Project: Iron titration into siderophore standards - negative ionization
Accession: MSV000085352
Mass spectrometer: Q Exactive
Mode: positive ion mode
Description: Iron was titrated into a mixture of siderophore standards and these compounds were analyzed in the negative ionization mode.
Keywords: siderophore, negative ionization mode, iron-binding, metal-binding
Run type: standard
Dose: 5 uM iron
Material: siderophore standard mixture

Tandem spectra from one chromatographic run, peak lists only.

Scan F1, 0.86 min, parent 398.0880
112.0758 3
157.9899 5
166.9900 3
185.0002 3
185.0144 2
199.0166 13
201.0325 3
216.0192 3
224.9956 3
228.0182 3
241.0137 3
252.0068 3
283.0247 6
284.0721 3
291.0290 3
294.0531 2
301.0358 14
309.0397 4
312.6649 5
313.0358 3
333.0250 3
398.0883 100

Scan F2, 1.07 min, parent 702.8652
90.9772 40
158.9641 51
226.9515 100
294.9389 3
362.9259 18
430.9131 6

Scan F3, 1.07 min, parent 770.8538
90.9772 39
133.9018 1
158.9641 43
226.9515 100
294.9404 2
362.9263 19
430.9138 12
699.9793 1

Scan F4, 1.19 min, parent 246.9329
101.0037 100
124.0872 4
150.9517 2
153.8942 3
154.9471 3
159.0069 7
162.9520 2
168.9173 32
168.9618 2
168.9910 14
174.9520 3
179.9547 3
186.9279 35
187.0015 20
190.9469 2
192.9621 7
193.9697 5
205.9704 2
215.0892 2
223.9812 3
228.9281 2
246.9332 6

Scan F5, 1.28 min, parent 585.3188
84.0812 2
109.0647 1
241.1120 2
257.1068 1
265.0067 1
281.8384 1
285.1040 2
303.1131 1
367.1938 1
368.1766 11
381.2071 1
385.2028 12
386.1864 1
425.1969 5
439.2129 6
467.2065 9
468.2751 2
522.2816 1
532.2752 1
567.3064 1
568.2896 3
585.3186 100

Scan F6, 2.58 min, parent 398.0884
157.9898 6
166.9903 4
184.0059 3
187.8672 3
190.0971 3
199.0167 16
201.0327 3
210.0090 6
216.0181 6
224.9958 5
241.0147 3
265.0136 4
266.0578 3
269.0453 6
283.0251 7
301.0364 14
309.0413 5
313.0353 6
333.0255 4
337.0676 4
398.0886 100

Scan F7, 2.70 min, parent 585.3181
89.8734 2
90.8728 2
311.1497 2
367.0632 2
368.1767 9
385.2024 16
425.1971 4
439.2144 5
456.6814 2
467.2077 11
505.3886 3
585.3187 100

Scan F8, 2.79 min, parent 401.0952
116.9856 9
140.9959 14
143.0114 10
156.9901 9
181.0293 8
198.0170 9
225.0172 14
249.8678 5
281.0918 10
293.0654 10
299.1006 5
300.3752 6
323.1053 7
341.1152 8
352.3638 6
383.1245 32
401.0962 100

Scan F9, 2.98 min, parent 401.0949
98.9762 6
131.9954 8
140.9957 17
143.0117 7
156.9907 7
181.0283 8
198.0175 11
199.0166 5
199.0392 5
201.0162 7
203.0331 5
225.0176 13
254.0458 5
267.0285 5
281.0913 8
299.1027 5
323.0650 9
323.1019 7
341.1140 6
373.1029 7
383.1237 36
401.0959 100

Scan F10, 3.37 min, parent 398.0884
156.9822 3
157.9902 4
166.9903 3
182.0133 3
185.0010 3
199.0167 15
202.0169 2
210.0090 4
214.0033 3
216.0192 3
224.9966 2
241.0155 5
283.0249 6
294.0542 2
301.0356 14
309.0385 4
313.0349 5
327.0521 2
333.0244 3
338.0661 2
356.0778 2
398.0886 100

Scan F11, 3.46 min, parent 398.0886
112.0759 3
143.9749 3
157.0068 3
157.9903 6
166.9904 3
182.0140 5
185.0012 3
197.0382 2
199.0161 14
201.0325 2
210.0094 4
216.0181 3
224.8631 2
240.0083 3
240.0421 3
241.0138 3
283.0263 3
291.0292 4
301.0361 15
309.0417 2
313.0342 5
398.0886 100

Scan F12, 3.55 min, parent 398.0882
143.9748 2
157.9899 4
173.0137 4
182.0145 3
185.0004 6
199.0161 16
210.0098 2
225.0300 3
235.7613 2
265.0768 2
266.0210 3
266.0578 4
266.0834 6
269.0494 3
283.0253 7
291.0291 4
301.0358 16
309.0393 4
313.0352 5
314.0467 2
356.0804 2
398.0880 100

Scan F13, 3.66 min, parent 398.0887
157.9899 4
182.0151 3
185.0008 6
199.0168 13
201.0317 5
210.0093 4
214.0051 4
216.0189 3
230.0800 3
265.0791 8
266.0831 10
283.0238 4
301.0366 15
309.0434 3
311.0573 3
313.0353 5
398.0886 100

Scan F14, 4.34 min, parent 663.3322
154.8714 3
162.9984 5
230.0772 5
245.0873 26
263.0977 83
301.1135 3
315.1233 3
323.2032 3
345.1038 8
423.2258 4
463.2128 28
527.3384 3
563.2365 5
563.3163 7
603.0018 3
627.3518 10
663.3308 100

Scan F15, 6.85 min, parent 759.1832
137.0234 9
194.0815 10
308.0085 5
347.0555 7
348.0647 31
361.0972 10
365.0665 6
404.1152 28
405.1214 48
431.1042 4
452.9695 5
462.9156 4
470.1254 5
471.1286 4
488.1529 5
522.1145 4
528.5024 4
540.1272 11
623.1680 74
759.1836 100

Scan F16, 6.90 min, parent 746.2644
91.1032 4
181.0997 4
188.8768 4
294.1894 8
312.6822 9
373.1839 23
430.2057 54
451.2308 4
474.2328 99
566.2254 7
610.2482 78
746.2642 100

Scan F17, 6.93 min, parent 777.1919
208.1511 5
227.0193 5
294.9838 5
322.0846 9
348.0639 12
354.1512 4
379.1073 9
404.1148 17
405.1252 22
461.1413 10
462.1414 23
488.1201 8
514.1008 5
540.1288 35
579.1417 5
597.1524 100
623.1578 5
641.1772 35
733.1647 19
777.1884 28

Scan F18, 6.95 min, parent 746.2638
85.9927 7
237.1698 7
312.6773 8
329.1596 5
373.1839 40
386.1803 8
399.2076 6
430.2056 67
474.2328 90
566.2245 12
610.2487 68
641.8301 6
746.2639 100

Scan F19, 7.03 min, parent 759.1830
137.0238 6
141.1026 4
194.0814 4
261.8625 3
304.0165 4
308.0094 4
312.6664 6
321.0797 4
347.0580 9
348.0650 27
361.0964 7
365.0691 6
374.0830 5
387.0755 4
403.1097 3
404.1142 28
405.1224 39
522.1187 4
540.1325 9
605.1551 3
623.1677 77
759.1835 100

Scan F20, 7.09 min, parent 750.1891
86.9356 1
96.0814 3
163.1234 2
430.0933 2
435.9965 2
455.0854 2
456.0683 4
458.0833 4
495.1177 8
496.0984 2
513.1258 61
531.1365 30
532.1216 2
549.1442 3
578.1514 2
640.1539 2
693.1357 3
750.1891 100

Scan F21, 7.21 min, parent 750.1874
243.7377 5
450.9099 6
513.1288 53
531.1333 28
750.1883 100

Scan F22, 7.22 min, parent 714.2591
79.8746 4
137.0232 11
141.1021 8
194.0812 7
211.8197 3
223.8222 4
233.0943 4
268.7903 4
271.0571 4
285.1036 11
338.0829 4
397.9264 4
421.1199 5
477.1985 6
478.1800 10
495.2045 14
521.1824 7
578.2422 34
714.2596 100

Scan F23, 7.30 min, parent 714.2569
85.0887 5
137.0231 8
141.1026 5
192.0655 6
268.2235 5
277.1194 6
285.1047 12
333.8004 5
477.1921 13
478.1787 14
495.2048 12
578.2432 32
714.2577 100

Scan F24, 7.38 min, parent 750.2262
82.9354 6
106.9494 6
269.2933 5
299.7991 5
351.1412 7
395.1664 11
433.1452 10
434.1755 13
478.2050 17
513.1241 38
531.1346 14
570.1968 10
614.2205 66
750.2292 100

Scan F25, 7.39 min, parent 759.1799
137.0232 7
141.1027 4
194.0812 6
291.0066 2
308.0097 4
322.0863 3
347.0585 8
348.0646 29
361.0987 8
365.0666 8
374.0815 4
387.0761 3
404.1142 27
405.1224 49
431.1018 4
470.1260 3
471.1347 3
488.1503 4
522.1234 3
540.1305 10
623.1682 79
759.1834 100

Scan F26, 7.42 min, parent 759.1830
137.0234 8
141.1029 3
194.0818 6
291.0081 3
308.0099 5
321.0789 3
322.0860 3
347.0573 9
348.0642 28
361.0986 10
365.0673 8
387.0776 4
404.1145 24
405.1222 43
431.0967 5
471.1345 3
488.1511 3
540.1309 12
568.1272 4
605.1528 3
623.1676 83
759.1833 100

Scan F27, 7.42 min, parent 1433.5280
125.9923 3
238.0993 3
279.8226 3
285.7920 3
325.0739 3
427.2298 3
456.2230 5
548.2137 13
592.2378 44
602.0602 3
728.2546 100
1009.5281 4

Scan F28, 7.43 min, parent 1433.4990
91.9537 9
119.0954 6
298.9006 5
399.2031 7
521.5419 5
548.2105 15
592.2369 62
728.1254 6
728.2541 100
855.1465 6

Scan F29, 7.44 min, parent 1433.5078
149.9712 4
437.1421 5
456.2187 6
548.2122 16
592.2396 66
682.4977 6
728.1400 7
728.2560 100
772.2701 5
1239.6521 6

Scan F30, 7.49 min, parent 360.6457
81.0340 2
84.0448 2
98.0966 4
107.0131 1
112.1125 2
137.0234 100
138.0269 3
141.1022 8
155.1180 2
192.0652 9
194.0449 4
194.0814 6
196.1030 1
220.0607 3
233.0927 4
277.1187 6
284.1270 5
286.1349 2
293.1414 3
304.1663 2
308.1602 1
334.1780 1

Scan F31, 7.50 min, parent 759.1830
137.0241 5
141.1026 3
194.0821 4
291.0078 3
308.0097 5
322.0869 3
347.0579 7
348.0641 25
361.0984 9
365.0681 6
374.0821 3
387.0743 4
404.1147 27
405.1227 39
483.0742 4
487.1469 4
488.1513 4
540.1295 11
568.1224 3
579.1376 3
623.1675 70
759.1838 100

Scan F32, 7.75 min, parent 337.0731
175.2220 2
228.2635 2
296.1960 2
337.0758 100

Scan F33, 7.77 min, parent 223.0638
81.0704 3
86.0368 4
94.0323 4
96.9723 8
112.9671 27
117.9461 5
130.9774 5
140.9619 51
149.0232 12
158.9723 33
176.9797 4
181.9884 6
207.0322 5
209.0115 8
223.0638 100

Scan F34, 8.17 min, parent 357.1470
104.1030 18
316.1944 20
357.1482 100

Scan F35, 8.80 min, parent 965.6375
115.1321 5
312.6633 18
312.6932 9
965.6396 100

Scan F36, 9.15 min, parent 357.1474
221.1020 6
298.9843 5
312.6731 16
357.1479 100
